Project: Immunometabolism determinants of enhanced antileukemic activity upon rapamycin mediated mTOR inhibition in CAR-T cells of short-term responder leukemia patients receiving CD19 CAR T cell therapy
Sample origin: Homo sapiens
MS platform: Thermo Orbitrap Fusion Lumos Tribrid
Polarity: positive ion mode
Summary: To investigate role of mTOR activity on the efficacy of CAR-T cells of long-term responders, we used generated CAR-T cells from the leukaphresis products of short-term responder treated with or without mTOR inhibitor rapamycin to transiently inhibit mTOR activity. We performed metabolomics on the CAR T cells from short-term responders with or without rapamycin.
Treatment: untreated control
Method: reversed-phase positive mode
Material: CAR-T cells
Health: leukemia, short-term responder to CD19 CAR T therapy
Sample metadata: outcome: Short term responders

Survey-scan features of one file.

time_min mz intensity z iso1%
14.39 692.3777 4.6e5 - -
14.39 423.2746 4.6e5 - -
14.39 510.2909 4.5e5 - -
14.39 465.2844 3.9e5 - -
14.39 145.1011 3.9e5 - -
14.39 339.2530 3.7e5 - -
14.39 344.2063 3.7e5 - -
14.39 172.9564 3.6e5 - -
14.39 111.0440 3.6e5 - -
14.39 499.2889 3.5e5 - -
14.39 258.1701 3.4e5 - -
14.39 365.1570 3.4e5 - -
14.40 465.2464 4.2e5 - -
14.41 615.4554 1.5e6 2 67
14.41 111.5218 8.7e5 - -
14.41 277.1798 7.8e5 - -
14.41 165.1273 3.7e5 - -
14.41 533.2565 3.1e5 - -
14.42 529.3119 6.5e5 - -
14.42 780.5528 4.1e5 - -
14.42 387.2898 4.0e5 - -
14.43 309.2791 7.4e5 - -
14.43 730.5383 4.2e5 - -
14.43 358.2953 3.7e5 - -
14.43 281.2111 3.4e5 - -
14.44 477.2305 5.7e5 - -
14.44 594.4450 4.3e5 - -
14.44 725.5571 4.2e5 - -
14.44 185.1172 3.8e5 - -
14.44 485.2360 3.6e5 - -
14.44 349.2002 3.4e5 - -
14.44 555.3144 3.0e5 - -
14.45 454.2929 4.7e5 - -
14.45 174.9569 3.1e5 - -
14.45 546.4883 5.1e5 - -
14.46 488.3579 5.7e5 - -
14.46 323.2582 5.3e5 - -
14.46 267.2320 5.3e5 - -
14.46 462.3063 4.9e5 - -
14.46 100.0135 3.9e5 - -
